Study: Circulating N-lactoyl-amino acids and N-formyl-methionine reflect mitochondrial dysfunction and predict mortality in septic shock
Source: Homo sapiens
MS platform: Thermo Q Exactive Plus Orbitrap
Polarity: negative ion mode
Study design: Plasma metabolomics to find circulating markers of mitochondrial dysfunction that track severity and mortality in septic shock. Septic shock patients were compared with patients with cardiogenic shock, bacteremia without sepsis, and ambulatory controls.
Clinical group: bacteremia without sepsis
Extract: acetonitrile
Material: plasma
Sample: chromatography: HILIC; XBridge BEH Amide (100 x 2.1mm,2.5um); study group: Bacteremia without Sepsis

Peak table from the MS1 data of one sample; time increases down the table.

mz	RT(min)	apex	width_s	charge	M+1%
299.259	1.45	7.0e5	5	-	-
185.155	1.45	6.3e5	7	-	-
269.212	1.45	6.0e5	6	-	-
312.823	1.45	5.5e5	12	-	-
295.228	1.45	4.9e5	5	-	-
293.212	1.45	4.7e5	5	1	17
419.208	1.45	3.0e5	5	-	-
79.957	1.45	3.0e5	6	-	-
225.065	1.45	3.0e5	4	-	-
291.125	1.45	3.0e5	4	-	-
155.062	1.45	2.7e5	5	-	-
130.066	1.45	1.8e5	5	-	-
206.997	1.45	1.6e5	6	-	-
218.997	1.45	1.4e5	5	-	-
300.638	1.45	1.3e5	7	-	-
176.072	1.45	9.9e4	5	-	-
226.801	1.47	5.9e5	5	-	-
266.009	1.47	5.8e5	12	-	-
892.608	1.47	5.2e5	5	1	45
267.197	1.47	4.3e5	6	-	-
188.002	1.47	3.6e5	7	-	-
303.208	1.47	3.2e5	3	-	-
329.176	1.47	2.6e5	6	-	-
311.223	1.47	2.4e5	7	-	-
194.015	1.47	1.9e5	5	-	-
852.612	1.47	1.8e5	6	1	76
243.992	1.47	1.6e5	6	-	-
291.197	1.47	1.2e5	5	-	-
271.228	1.49	8.1e5	7	1	19
431.180	1.49	6.9e5	5	-	-
369.115	1.49	4.7e5	7	1	25
255.133	1.49	4.2e5	7	-	-
407.169	1.49	3.6e5	5	-	-
426.298	1.49	3.6e5	5	1	26
452.313	1.49	3.4e5	5	-	-
164.035	1.49	3.2e5	12	-	-
445.100	1.49	2.9e5	5	-	-
847.561	1.49	2.1e5	6	1	60
149.133	1.49	1.6e5	5	-	-
398.266	1.49	1.5e5	5	-	-
826.595	1.49	1.5e5	6	-	-
368.119	1.49	1.2e5	5	-	-
254.072	1.49	7.3e4	6	-	-
196.025	1.51	7.1e5	7	-	-
838.560	1.51	6.8e5	7	1	52
236.105	1.51	6.8e5	6	1	17
823.561	1.51	6.3e5	7	1	32
221.155	1.51	5.3e5	8	-	-
243.197	1.51	4.5e5	9	1	17
137.024	1.51	4.1e5	8	-	-
342.204	1.51	3.2e5	5	-	-
309.171	1.51	2.9e5	6	-	-
192.981	1.51	2.6e5	6	-	-
173.072	1.51	2.2e5	12	-	-
331.192	1.51	2.1e5	6	-	-
220.147	1.51	1.9e5	6	-	-
191.108	1.51	1.6e5	12	-	-
146.926	1.51	1.4e5	10	-	-
376.097	1.51	1.3e5	6	-	-
404.208	1.51	1.2e5	6	-	-
162.020	1.51	1.1e5	7	-	-
265.181	1.51	1.0e5	5	-	-
282.208	1.51	9.8e4	7	-	-
209.118	1.51	9.6e4	14	-	-
573.452	1.51	9.5e4	7	-	-
312.254	1.51	9.3e4	5	-	-
364.188	1.51	8.4e4	5	-	-
117.019	1.51	6.1e4	6	-	-
216.063	1.53	7.9e5	8	1	9
107.038	1.53	7.0e5	6	-	-
127.028	1.53	5.3e5	6	-	-
748.528	1.53	5.2e5	5	-	-
774.545	1.53	4.4e5	6	-	-
750.545	1.53	4.1e5	5	1	49
772.529	1.53	3.6e5	5	1	52
340.188	1.53	3.2e5	5	-	-
163.076	1.53	3.0e5	9	-	-
788.522	1.53	2.8e5	5	-	-
151.053	1.53	2.6e5	6	-	-
171.055	1.53	2.3e5	6	-	-
96.033	1.53	2.2e5	8	-	-
445.333	1.53	1.6e5	6	-	-
825.579	1.53	1.5e5	9	-	-
206.034	1.53	1.3e5	6	-	-
219.114	1.53	9.8e4	5	-	-
147.118	1.53	9.4e4	6	-	-
123.056	1.53	8.3e4	6	-	-
368.281	1.53	7.2e4	5	-	-
180.067	1.53	6.8e4	5	-	-
435.203	1.55	7.1e5	7	1	28
149.048	1.55	6.3e5	7	-	-
722.513	1.55	5.8e5	6	-	-
284.223	1.55	5.4e5	5	-	-
155.071	1.55	3.7e5	9	-	-
90.734	1.55	3.1e5	7	-	-
814.561	1.55	2.6e5	7	1	57
171.012	1.55	2.1e5	5	-	-
827.595	1.55	1.8e5	10	-	-
90.845	1.55	1.5e5	6	-	-
134.025	1.55	1.4e5	8	-	-
593.479	1.55	1.4e5	8	1	56
385.169	1.55	1.4e5	12	-	-
171.065	1.55	9.6e4	7	-	-
830.591	1.55	8.8e4	9	-	-
418.187	1.55	8.7e4	7	-	-
292.622	1.55	7.2e4	5	-	-
714.509	1.57	7.9e5	5	-	-
742.540	1.57	6.5e5	5	1	50
125.900	1.57	4.0e5	8	-	-
280.611	1.57	3.9e5	6	-	-
429.301	1.57	3.8e5	6	-	-
328.188	1.57	3.6e5	6	-	-
445.190	1.57	1.5e5	10	-	-
203.997	1.57	1.3e5	5	-	-
804.576	1.57	8.4e4	7	-	-
90.958	1.57	8.3e4	7	-	-
90.732	1.57	6.8e4	7	-	-
178.051	1.57	6.1e4	9	-	-
84.009	1.59	8.1e5	5	-	-
246.577	1.59	6.3e5	6	-	-
135.056	1.59	3.1e5	30	-	-
227.997	1.59	2.9e5	6	-	-
121.102	1.59	2.5e5	5	-	-
278.606	1.59	2.5e5	6	-	-
224.971	1.59	2.5e5	7	-	-
286.622	1.59	1.9e5	6	2	43
199.098	1.59	1.8e5	5	-	-
387.185	1.59	1.6e5	5	-	-
256.192	1.59	1.5e5	6	-	-
792.576	1.59	1.2e5	9	-	-
72.993	1.59	9.9e4	12	-	-
195.103	1.59	8.2e4	7	-	-
211.025	1.59	7.1e4	6	-	-
102.020	1.59	6.1e4	8	-	-
227.165	1.59	6.1e4	10	-	-
247.071	1.61	8.3e5	5	-	-
98.025	1.61	7.5e5	7	-	-
885.550	1.61	7.1e5	3	1	50
410.083	1.61	6.5e5	5	-	-
113.012	1.61	6.5e5	5	-	-
202.051	1.61	6.3e5	5	-	-
759.566	1.61	6.1e5	6	1	45
169.049	1.61	5.3e5	3	-	-
201.150	1.61	5.2e5	5	-	-
81.022	1.61	5.1e5	3	-	-
509.289	1.61	4.9e5	3	-	-
109.041	1.61	4.7e5	6	-	-
84.951	1.61	4.6e5	5	-	-
150.031	1.61	4.2e5	5	-	-
139.051	1.61	4.0e5	3	-	-
185.044	1.61	3.7e5	5	-	-
211.134	1.61	3.4e5	3	-	-
427.216	1.61	3.3e5	5	-	-
169.039	1.61	3.3e5	3	-	-
124.015	1.61	3.2e5	3	-	-
183.103	1.61	3.0e5	5	-	-
233.067	1.61	2.6e5	6	-	-
315.095	1.61	2.5e5	3	-	-
344.183	1.61	2.4e5	3	-	-
189.052	1.61	2.4e5	5	-	-
103.004	1.61	2.1e5	5	-	-
253.145	1.61	2.1e5	3	-	-
131.046	1.61	2.1e5	3	-	-
733.551	1.61	1.9e5	5	-	-
139.028	1.61	1.6e5	3	-	-
230.054	1.61	1.5e5	12	-	-
122.036	1.61	1.4e5	5	-	-
790.562	1.61	1.4e5	7	-	-
81.010	1.61	1.3e5	3	-	-
108.033	1.61	1.3e5	5	-	-
137.036	1.61	1.2e5	8	-	-
120.046	1.61	1.1e5	8	-	-
281.620	1.61	1.0e5	6	-	-
199.134	1.61	1.0e5	6	-	-
92.026	1.61	9.9e4	11	-	-
247.585	1.61	9.5e4	7	-	-
122.025	1.61	7.8e4	21	-	-
300.120	1.63	6.0e5	5	1	12
761.581	1.63	5.5e5	6	1	59
498.290	1.63	5.2e5	5	1	26
85.005	1.63	4.8e5	17	-	-
108.045	1.63	4.7e5	11	-	-
173.118	1.63	3.9e5	8	-	-
248.023	1.63	2.0e5	12	-	-
787.597	1.63	1.6e5	7	1	50
135.045	1.63	8.2e4	6	-	-
85.030	1.65	2.5e5	11	-	-
268.639	1.65	1.6e5	5	-	-
423.239	1.65	1.5e5	10	-	-
139.059	1.65	1.3e5	11	-	-
886.619	1.65	9.6e4	3	-	-
125.036	1.65	7.4e4	6	-	-
818.552	1.65	7.3e4	6	-	-
747.566	1.65	5.7e4	6	-	-
119.035	1.67	4.6e5	21	-	-
247.083	1.67	4.1e5	17	-	-
211.059	1.67	3.2e5	17	-	-
177.040	1.67	2.0e5	11	-	-
843.551	1.67	6.9e4	7	-	-
181.087	1.67	6.1e4	14	-	-
141.092	1.69	6.4e5	18	-	-
336.160	1.69	5.1e5	6	2	45
626.347	1.69	3.8e5	5	-	-
819.552	1.69	2.8e5	12	1	36
565.363	1.69	2.1e5	6	-	-
821.567	1.69	1.5e5	11	1	54
267.631	1.69	9.7e4	6	-	-
223.798	1.69	7.9e4	17	-	-
128.072	1.69	6.9e4	17	-	-
250.045	1.69	5.7e4	6	-	-
212.835	1.69	5.3e4	11	-	-
77.015	1.69	2.9e4	13	-	-
510.253	1.71	4.6e5	6	1	33
255.621	1.71	3.9e5	4	2	29
261.631	1.71	1.5e5	7	-	-
605.321	1.71	1.1e5	4	-	-
585.331	1.71	9.6e4	4	-	-
224.804	1.71	4.1e4	9	-	-
214.833	1.71	4.0e4	7	-	-
449.255	1.73	8.0e5	6	1	27
563.347	1.73	3.2e5	6	1	28
583.337	1.73	2.5e5	5	-	-
568.362	1.73	1.5e5	5	-	-
253.615	1.73	1.5e5	6	-	-
600.331	1.73	1.2e5	5	-	-
150.921	1.73	8.5e4	8	-	-
217.988	1.73	7.7e4	12	-	-
225.796	1.73	5.4e4	14	-	-
219.987	1.73	4.2e4	9	-	-
124.984	1.73	4.1e4	6	-	-
365.099	1.73	3.9e4	7	-	-
159.887	1.73	3.9e4	10	-	-
85.005	1.75	7.1e5	5	-	-
480.310	1.75	5.4e5	6	1	20
561.331	1.75	3.5e5	6	1	39
581.321	1.75	3.0e5	6	1	28
624.389	1.75	2.2e5	6	1	35
370.135	1.75	1.4e5	6	2	38
221.801	1.75	7.3e4	14	-	-
327.154	1.75	5.7e4	6	-	-
648.389	1.75	5.1e4	5	-	-
409.236	1.75	3.6e4	5	-	-
301.079	1.75	3.2e4	10	-	-
500.279	1.77	8.3e5	7	1	29
512.269	1.77	2.7e5	6	1	27
162.940	1.77	1.1e5	11	-	-
341.170	1.77	1.0e5	7	-	-
540.331	1.77	1.0e5	6	-	-
256.628	1.77	9.2e4	6	-	-
197.155	1.77	7.1e4	8	-	-
212.909	1.77	6.5e4	7	-	-
642.299	1.77	5.2e4	5	-	-
143.991	1.77	3.6e4	18	-	-
243.899	1.79	6.2e5	7	-	-
478.295	1.79	3.2e5	6	1	28
245.895	1.79	2.4e5	7	-	-
161.914	1.79	2.0e5	12	-	-
262.070	1.79	1.6e5	35	2	39
552.331	1.79	1.5e5	6	-	-
221.875	1.79	4.1e4	6	-	-
233.155	1.79	3.6e4	51	-	-
129.092	1.81	6.3e5	11	-	-
129.052	1.81	4.4e5	7	-	-
214.033	1.81	1.3e5	8	-	-
263.023	1.81	1.1e5	11	-	-
281.101	1.81	8.1e4	7	-	-
426.214	1.81	7.4e4	10	-	-
764.557	1.81	6.0e4	7	-	-
191.056	1.81	5.6e4	11	-	-
789.611	1.81	3.9e4	7	-	-
870.678	1.81	3.8e4	12	-	-
148.970	1.81	3.4e4	10	-	-
166.015	1.81	3.3e4	19	-	-
227.033	1.81	3.2e4	7	-	-
169.018	1.81	3.0e4	7	-	-
476.278	1.82	4.5e5	6	1	27
129.031	1.82	3.4e5	10	-	-
759.566	1.82	2.4e5	8	-	-
498.290	1.82	2.0e5	16	-	-
885.550	1.82	1.8e5	6	1	54
460.000	1.82	1.0e5	8	-	-
180.055	1.82	5.4e4	11	-	-
762.543	1.82	4.2e4	12	-	-
411.203	1.82	3.8e4	5	-	-
747.566	1.82	3.6e4	6	-	-
461.998	1.82	3.5e4	6	-	-
185.001	1.82	3.3e4	5	-	-
223.065	1.82	3.2e4	5	-	-
117.030	1.85	7.1e5	11	-	-
452.279	1.85	3.2e5	7	1	22
125.900	1.85	1.2e5	7	-	-
458.003	1.85	1.2e5	7	-	-
216.078	1.85	7.6e4	16	-	-
425.124	1.85	3.4e4	12	-	-
526.315	1.85	3.2e4	5	-	-
257.070	1.85	3.1e4	13	-	-
394.056	1.87	4.1e5	8	1	11
377.095	1.87	6.5e4	10	-	-
243.992	1.87	5.0e4	13	-	-
398.124	1.87	4.6e4	14	-	-
171.986	1.87	4.6e4	6	-	-
439.374	1.87	3.9e4	17	-	-
153.019	1.87	3.9e4	17	-	-
164.018	1.87	3.6e4	13	-	-
174.997	1.87	3.2e4	7	-	-
228.205	1.87	3.1e4	16	-	-
600.285	1.87	3.1e4	11	-	-
132.900	1.87	2.9e4	12	-	-
134.895	1.89	6.4e5	16	-	-
134.007	1.89	2.4e5	15	-	-
171.103	1.89	2.3e5	34	1	10
134.865	1.89	1.8e5	13	-	-
136.892	1.89	1.7e5	16	-	-
158.871	1.89	9.1e4	12	-	-
115.035	1.89	8.5e4	10	-	-
274.079	1.89	8.4e4	10	-	-
135.895	1.89	5.5e4	13	-	-
268.998	1.89	5.2e4	12	-	-
179.995	1.89	4.2e4	15	-	-
297.125	1.89	3.4e4	16	-	-
169.087	1.89	3.2e4	16	-	-
127.113	1.89	3.1e4	6	-	-
114.936	1.91	3.7e5	7	-	-
302.100	1.91	1.7e5	7	-	-
211.030	1.91	1.4e5	11	-	-
156.024	1.91	1.3e5	12	-	-
113.097	1.91	1.2e5	16	-	-
331.061	1.91	9.6e4	13	-	-
108.020	1.91	9.0e4	13	-	-
101.981	1.91	8.0e4	11	-	-
212.038	1.91	7.0e4	11	-	-
119.947	1.91	6.4e4	10	-	-
224.026	1.91	5.2e4	9	-	-
115.046	1.91	4.9e4	13	-	-
213.045	1.91	4.3e4	9	-	-
153.056	1.91	3.0e4	18	-	-
265.066	1.91	3.0e4	11	-	-
197.118	1.91	2.8e4	15	-	-
211.084	1.93	4.9e5	13	1	8
87.045	1.93	4.8e5	18	-	-
132.868	1.93	3.5e5	12	-	-
243.056	1.93	3.3e5	11	1	8
133.992	1.93	1.7e5	13	-	-
169.834	1.93	1.7e5	9	-	-
222.029	1.93	1.4e5	9	-	-
125.900	1.93	1.1e5	9	-	-
149.061	1.93	8.8e4	18	-	-
168.981	1.93	7.0e4	12	-	-
163.034	1.93	3.3e4	9	-	-
206.043	1.93	3.2e4	13	-	-
223.171	1.93	3.2e4	19	-	-
369.034	1.93	3.1e4	7	-	-
268.029	1.93	3.1e4	17	-	-
95.980	1.93	3.0e4	10	-	-
193.051	1.95	4.9e5	17	1	10
188.072	1.95	4.6e5	17	1	13
222.992	1.95	1.5e5	12	-	-
167.837	1.95	1.5e5	10	-	-
136.863	1.95	1.1e5	11	-	-
171.832	1.95	8.0e4	10	-	-
213.017	1.95	5.4e4	10	-	-
172.088	1.95	5.0e4	16	-	-
83.037	1.95	4.4e4	10	-	-
391.286	1.95	3.9e4	18	-	-
187.098	1.95	3.5e4	21	-	-
102.038	1.95	3.3e4	43	-	-
175.025	1.95	3.2e4	5	-	-
237.077	1.95	2.9e4	12	-	-
102.010	1.95	2.9e4	13	-	-
121.944	1.95	2.8e4	7	-	-
116.929	1.97	4.6e5	12	-	-
314.107	1.97	3.0e5	12	1	15
223.055	1.97	2.6e5	13	-	-
283.076	1.97	1.7e5	13	1	14
197.043	1.97	1.5e5	15	-	-
221.039	1.97	1.4e5	15	-	-
172.958	1.97	1.3e5	12	-	-
367.037	1.97	9.7e4	10	-	-
239.093	1.97	7.4e4	15	-	-
127.076	1.97	7.3e4	23	-	-
160.040	1.97	6.9e4	12	-	-
199.019	1.97	6.4e4	11	-	-
160.868	1.97	5.0e4	13	-	-
244.073	1.97	3.8e4	10	-	-
219.024	1.97	3.5e4	18	-	-
183.066	1.97	3.2e4	19	-	-
175.098	1.97	3.0e4	10	-	-
162.020	1.97	2.8e4	9	-	-
179.035	1.99	2.4e5	18	1	12
242.176	1.99	1.8e5	21	1	19
221.067	1.99	1.1e5	12	-	-
117.929	1.99	5.5e4	10	-	-
171.057	1.99	5.4e4	25	-	-
271.094	1.99	5.1e4	10	-	-
237.034	1.99	4.0e4	11	-	-
197.022	1.99	3.8e4	5	-	-
100.986	1.99	3.8e4	10	-	-
250.109	1.99	3.8e4	18	-	-
253.070	1.99	3.7e4	6	-	-
176.984	1.99	3.6e4	11	-	-
